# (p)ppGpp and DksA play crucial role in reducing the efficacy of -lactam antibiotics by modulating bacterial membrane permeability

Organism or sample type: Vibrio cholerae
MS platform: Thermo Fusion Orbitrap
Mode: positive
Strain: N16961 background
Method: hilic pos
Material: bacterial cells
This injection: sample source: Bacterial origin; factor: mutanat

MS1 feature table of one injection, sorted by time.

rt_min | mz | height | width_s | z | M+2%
1.69 | 359.984 | 6.0e3 | 32 | - | -
1.69 | 564.338 | 5.6e3 | 28 | - | -
1.72 | 777.852 | 6.7e4 | 7 | - | -
1.72 | 773.858 | 5.5e4 | 7 | - | -
1.72 | 796.784 | 5.2e4 | 7 | - | -
1.72 | 798.781 | 4.6e4 | 7 | - | -
1.72 | 779.849 | 3.9e4 | 7 | - | -
1.72 | 794.787 | 3.7e4 | 11 | - | -
1.72 | 817.714 | 3.1e4 | 7 | - | -
1.72 | 819.711 | 2.8e4 | 9 | - | -
1.72 | 771.861 | 2.8e4 | 7 | - | -
1.72 | 316.321 | 2.7e4 | 11 | - | -
1.72 | 800.779 | 2.5e4 | 9 | - | -
1.72 | 353.222 | 2.1e4 | 53 | - | -
1.72 | 176.038 | 2.0e4 | 28 | - | -
1.72 | 759.881 | 1.9e4 | 5 | - | -
1.72 | 815.717 | 1.8e4 | 9 | - | -
1.72 | 821.708 | 1.8e4 | 7 | - | -
1.72 | 792.790 | 1.7e4 | 7 | - | -
1.72 | 840.640 | 1.5e4 | 11 | - | -
1.72 | 801.740 | 1.2e4 | 9 | - | -
1.72 | 285.098 | 8.3e3 | 16 | - | -
1.72 | 116.017 | 6.9e3 | 39 | - | -
1.72 | 320.288 | 6.8e3 | 30 | - | -
1.72 | 126.066 | 6.7e3 | 11 | - | -
1.72 | 280.162 | 6.0e3 | 25 | - | -
1.75 | 752.929 | 8.1e4 | 9 | - | -
1.75 | 756.923 | 8.0e4 | 11 | - | -
1.75 | 758.920 | 4.8e4 | 11 | - | -
1.75 | 750.932 | 3.9e4 | 11 | - | -
1.75 | 122.081 | 3.2e4 | 28 | - | -
1.75 | 760.917 | 1.9e4 | 11 | - | -
1.75 | 738.952 | 1.6e4 | 7 | - | -
1.75 | 342.373 | 1.2e4 | 9 | - | -
1.75 | 233.059 | 1.1e4 | 9 | - | -
1.75 | 349.055 | 9.7e3 | 16 | - | -
1.75 | 381.906 | 7.6e3 | 7 | - | -
1.75 | 402.212 | 7.4e3 | 21 | - | -
1.75 | 445.120 | 6.9e3 | 32 | - | -
1.75 | 301.114 | 6.0e3 | 7 | - | -
